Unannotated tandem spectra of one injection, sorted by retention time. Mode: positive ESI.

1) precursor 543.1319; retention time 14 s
high, 30-100%:
201.9324,365.1039,543.1312
mid, 10-30%:
363.9846,366.1083
low, 0-10%:
163.9725,185.9572,202.9370,203.0531,203.9285,212.8519,348.0103,364.9872,365.9839,541.1723

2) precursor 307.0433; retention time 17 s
high, 30-100%:
130.0488,208.0588
mid, 10-30%:
84.0438,97.0281,114.0542,126.0540,134.0592,142.0484,162.0540,164.0693,180.0633,192.0643,225.0851,228.0863,238.0699,273.1059
low, 0-10%:
109.0272,131.0465,136.0753,162.0214,177.0314,194.0784,209.0908,210.0745,226.0695,227.1033,231.0412,256.0799

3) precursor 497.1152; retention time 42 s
high, 30-100%:
136.0604
mid, 10-30%:
177.0314,261.1251,293.0980,348.0701,437.1526
low, 0-10%:
84.0446,130.0475,131.0440,137.0615,140.0165,142.0844,155.0267,159.0574,175.0544,184.0954,204.0427,209.0049,231.0415,259.1085,288.0646,306.0766,325.1006,334.1245,335.0828,428.0387,438.1555,439.1501

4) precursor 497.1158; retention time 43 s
high, 30-100%:
136.0603
mid, 10-30%:
177.0319,348.0709,437.1530
low, 0-10%:
130.0485,137.0629,142.0837,159.0580,184.0989,213.1215,231.0425,243.0426,259.1086,261.1265,288.0637,292.0876,293.0991,334.1250,335.0835,428.0381,438.1535,439.1551

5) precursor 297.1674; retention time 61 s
high, 30-100%:
136.0609
mid, 10-30%:
120.0796,137.0611
low, 0-10%:
75.0266,119.0358

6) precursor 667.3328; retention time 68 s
high, 30-100%:
622.0280
mid, 10-30%:
437.1494,566.1959,623.0308,667.3350
low, 0-10%:
136.0630,293.1030,438.1569,567.1909,624.0314

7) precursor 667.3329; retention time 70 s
high, 30-100%:
622.0291
mid, 10-30%:
623.0321,667.3383
low, 0-10%:
157.1007,231.0435,437.1530,510.7684,540.0012,566.2000,567.2001,568.1899

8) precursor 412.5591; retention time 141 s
high, 30-100%:
136.0611
mid, 10-30%:
154.9410,335.0672,359.0647,397.0217
low, 0-10%:
136.9295,172.9468,184.0758,214.0931,317.0581,379.0124

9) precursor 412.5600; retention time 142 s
high, 30-100%:
136.0606
mid, 10-30%:
137.0618,154.9411,317.0539,397.0204
low, 0-10%:
119.0367,129.1040,136.9300,172.9517,243.0907,335.0658,359.0649,379.0154

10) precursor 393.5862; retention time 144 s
high, 30-100%:
136.0606
mid, 10-30%:
137.0626,243.0868,341.1229
low, 0-10%:
97.0285,98.9821,99.0425,119.0358,159.0909,172.0853,173.0937,178.0709,198.1022,204.0862,210.0995,214.0690,216.0270,216.0740,224.1187,226.0978,232.0824,244.0905,298.1019,323.1102,330.0623,334.0921,342.1261,359.1317

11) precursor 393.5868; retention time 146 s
high, 30-100%:
136.0604
mid, 10-30%:
243.0878,341.1230
low, 0-10%:
110.0708,115.0858,129.1003,137.0626,159.0926,170.0909,172.0857,178.0720,184.0824,198.0670,198.1001,214.0718,214.0991,216.0299,216.0767,227.1040,229.0824,232.0868,244.0901,297.0958,307.0824,334.0921,339.1074,342.1259,359.1351

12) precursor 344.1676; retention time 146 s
high, 30-100%:
110.0706,156.0752
mid, 10-30%:
111.0737,136.0600
low, 0-10%:
83.0598,86.0951,93.0442,95.0594,98.0577,104.0513,138.0649,146.0625,155.0913,157.0771,202.1065,235.1163,247.1304,249.0961,257.1131,266.1227,275.1247,285.1086,290.1236,311.1140

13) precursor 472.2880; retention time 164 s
high, 30-100%:
359.2044,472.2873
mid, 10-30%:
129.1021,175.1151,185.0920,211.1176,271.1755,341.1913,360.2058
low, 0-10%:
70.0641,86.0950,112.0867,113.0686,114.0590,115.0851,130.0485,136.0716,147.0734,157.0974,158.0934,185.1642,187.1043,228.1419,229.1274,313.2023,325.1799,361.2084,413.2417

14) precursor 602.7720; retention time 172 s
high, 30-100%:
110.0699,129.1010,270.1179
mid, 10-30%:
84.0801,225.0968,353.1808,357.1498,371.1905,428.1870,602.7739
low, 0-10%:
130.0645,130.1044,136.0741,156.0776,159.0913,195.1116,197.1009,213.1231,240.1327,242.1478,244.1106,253.0923,271.1185,292.1286,358.1546,372.1950,546.2485,546.7496

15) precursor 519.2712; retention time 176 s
high, 30-100%:
304.0717,475.1249
mid, 10-30%:
189.0320,194.0404,297.0515,305.0755,315.0605,338.0948,387.1094,476.1283
low, 0-10%:
130.0474,148.0385,167.0415,172.0601,184.0037,201.0621,211.0657,212.0531,248.0682,275.0682,281.0708,292.0606,306.0693,338.0466,340.1236,370.0816,388.0964,477.1260

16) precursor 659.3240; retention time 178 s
high, 30-100%:
230.1113
mid, 10-30%:
70.0655,136.0726,141.0997,213.0848,231.1150
low, 0-10%:
84.0817,110.0752,129.1022,133.0592,169.0980,186.0948,199.0691,217.0813,256.0955,259.1020,274.1032,297.1563,343.1216,388.1437,398.2000,459.1823,460.1753,462.2725,502.2737,630.3563,631.3574,656.3297

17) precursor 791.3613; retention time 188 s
high, 30-100%:
136.0746,148.0594,245.0738,256.1277,263.0840,349.1628,351.1769,391.1950,448.2278,561.3134,562.2706,772.4097,773.4092
mid, 10-30%:
110.0701,193.0948,199.1060,221.0901,227.0621,237.1332,331.1496,374.1156,392.1302,419.1906,449.2318,548.2324,663.2597,755.3766,791.3552

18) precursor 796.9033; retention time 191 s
high, 30-100%:
505.2744,796.9037
mid, 10-30%:
129.1005,212.1019,294.1791,388.1443,459.1815,673.3652
low, 0-10%:
120.0784,147.1111,199.0693,200.1372,256.0901,259.1013,274.1002,343.1220,359.1691,408.2219,441.2035,460.1848,488.2479,506.2765,570.2473,576.3111,674.3677,700.3586,757.3823,788.3985

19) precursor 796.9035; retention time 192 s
high, 30-100%:
505.2746,796.9034
mid, 10-30%:
129.1003,212.1009,259.1014,294.1793,388.1443,459.1811,506.2783,673.3653,700.3597
low, 0-10%:
120.0785,136.0744,147.1116,169.0943,199.0699,200.1371,256.0916,274.1024,330.1369,359.1697,408.2229,460.1834,488.2464,576.3109,674.3662,701.3648,757.3809

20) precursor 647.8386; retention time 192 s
high, 30-100%:
647.8373
mid, 10-30%:
114.0898,142.0854,519.7871,520.2878
low, 0-10%:
86.0960,120.0770,129.1000,136.0744,159.1118,183.1481,211.1414,217.1336,218.1118,245.1253,257.1112,303.1382,316.1607,326.1358,344.1436,425.1984,429.2483,444.2231,510.2673,520.7864,533.2693,596.3315,638.8241

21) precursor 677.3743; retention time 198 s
high, 30-100%:
677.3752
mid, 10-30%:
129.1009
low, 0-10%:
70.0671,86.0946,110.0689,169.0973,175.1188,183.1459,199.0718,199.1117,211.1412,217.0831,226.1198,261.1222,266.1461,272.1632,295.1375,302.1727,355.1948,481.3121,498.3348,504.2802,504.7863,510.2379,512.7939,565.3326,668.3521,675.3702

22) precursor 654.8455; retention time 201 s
high, 30-100%:
653.3365,654.8448
mid, 10-30%:
114.0887,120.0789,129.1010,136.0733,142.0848,257.1128,526.7925,527.2940
low, 0-10%:
84.0810,143.0864,147.0878,159.0863,185.0826,197.1010,201.1220,397.2347,527.7983,547.3221

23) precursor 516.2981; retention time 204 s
high, 30-100%:
86.0956,129.0993,162.0743,242.1472,275.1586
mid, 10-30%:
120.0796,129.0649,136.0717,144.0647,169.0948,199.1790,214.1521,243.1518,327.2385,355.2341
low, 0-10%:
84.0434,110.0656,143.1161,163.0766,171.1057,183.1463,185.0893,185.1221,187.1021,215.1578,240.1297,257.1435,276.1635

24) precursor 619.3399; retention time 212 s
high, 30-100%:
477.9852,540.0020,558.0128
mid, 10-30%:
332.1581,393.9662,413.9742,415.9697,455.9855,475.9883,619.3409
low, 0-10%:
120.0783,185.0894,217.1300,245.1263,280.1631,289.9400,291.9382,298.1736,314.1478,331.9501,351.9543,353.9510,395.9606,417.2470,427.2310,445.2456,457.9799,541.0052

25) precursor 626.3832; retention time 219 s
high, 30-100%:
623.0269
mid, 10-30%:
541.0029,624.0284
low, 0-10%:
120.0777,129.0989,212.1021,297.1874,325.1836,393.9695,477.9846,478.9855,540.0016,542.0081,559.0181,622.0267

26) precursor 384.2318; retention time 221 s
high, 30-100%:
156.1365,183.1466,205.1289
mid, 10-30%:
178.1186,184.1510
low, 0-10%:
72.0801,157.1381,203.1126,206.1325,223.1400,367.2254

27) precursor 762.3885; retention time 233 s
high, 30-100%:
110.0698,120.0784,129.0999,183.1459,211.1411,399.2560,542.5847,542.9202,762.3867
mid, 10-30%:
86.0945,146.0603,174.0528,184.1492,189.1220,216.1300,289.0815,324.2207,341.1828,400.2506,533.2576,533.5870,591.6110,591.9471,629.6371,629.9695,699.3500,744.8488,745.3436

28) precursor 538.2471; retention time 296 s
high, 30-100%:
538.2456
mid, 10-30%:
502.2321,520.2382
low, 0-10%:
465.2436,483.2708,521.2431

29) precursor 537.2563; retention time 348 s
high, 30-100%:
119.0840,123.0531,135.0786
mid, 10-30%:
120.0872
low, 0-10%:
107.0844,124.0558,129.0540,133.0611,136.0829,147.0633,281.1341,415.2111,416.2101,437.1877,476.2174

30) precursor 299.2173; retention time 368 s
high, 30-100%:
299.2170
mid, 10-30%:
282.2784
low, 0-10%:
93.0677,252.2692,283.2824

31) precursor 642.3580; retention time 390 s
high, 30-100%:
339.2886,558.3179
mid, 10-30%:
188.0883,294.0717,340.2945,540.3058,559.3193
low, 0-10%:
122.0572,140.0681,152.0702,220.0381,375.2080,607.3515

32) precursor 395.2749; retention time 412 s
high, 30-100%:
395.2745
low, 0-10%:
311.1854,327.1854,345.1935,357.2038,379.3127

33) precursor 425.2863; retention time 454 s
high, 30-100%:
425.2864
mid, 10-30%:
339.2184,355.2079
low, 0-10%:
184.0468,281.1396,337.2027,357.2304,365.1954

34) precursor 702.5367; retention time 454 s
high, 30-100%:
89.0597,133.0849,177.1122,425.2871,503.3066
mid, 10-30%:
221.1336,343.2256,385.2916,425.2115,426.3049,504.3117,702.5380

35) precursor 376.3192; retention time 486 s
high, 30-100%:
376.3185
mid, 10-30%:
337.2053
low, 0-10%:
333.1524,335.1674

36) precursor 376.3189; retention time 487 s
high, 30-100%:
376.3193
mid, 10-30%:
337.2038
low, 0-10%:
319.1959,333.1541,335.1658,338.2021

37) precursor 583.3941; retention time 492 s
high, 30-100%:
583.3916
low, 0-10%:
175.1311,325.2162,326.2173,389.2520,447.2912,448.3023,459.1986,505.3369,558.0078

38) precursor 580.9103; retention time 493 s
high, 30-100%:
117.0919,313.1964,389.2520,447.2914,505.3398

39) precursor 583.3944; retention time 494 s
high, 30-100%:
583.3945
low, 0-10%:
117.0891,313.1962,389.2512,581.3704

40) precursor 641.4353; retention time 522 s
high, 30-100%:
641.4357
low, 0-10%:
283.2597,447.2953

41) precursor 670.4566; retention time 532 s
high, 30-100%:
670.4572
low, 0-10%:
389.2523,505.3386

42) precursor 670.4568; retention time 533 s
high, 30-100%:
670.4570
low, 0-10%:
117.0905,313.1987,389.2495,447.2943,448.3060,505.3378,527.1537,563.3842,667.4518

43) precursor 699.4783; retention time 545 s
high, 30-100%:
699.4779
low, 0-10%:
117.0909,384.3255,401.3548,447.2898,563.3820

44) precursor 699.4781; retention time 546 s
high, 30-100%:
699.4818
low, 0-10%:
384.3219,447.2964,696.6689

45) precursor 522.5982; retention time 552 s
high, 30-100%:
522.5977
low, 0-10%:
270.3138

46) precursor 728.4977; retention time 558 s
high, 30-100%:
728.4984
low, 0-10%:
447.2959

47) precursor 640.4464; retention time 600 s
high, 30-100%:
640.4468

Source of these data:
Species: Mus musculus
Mass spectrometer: impact
Study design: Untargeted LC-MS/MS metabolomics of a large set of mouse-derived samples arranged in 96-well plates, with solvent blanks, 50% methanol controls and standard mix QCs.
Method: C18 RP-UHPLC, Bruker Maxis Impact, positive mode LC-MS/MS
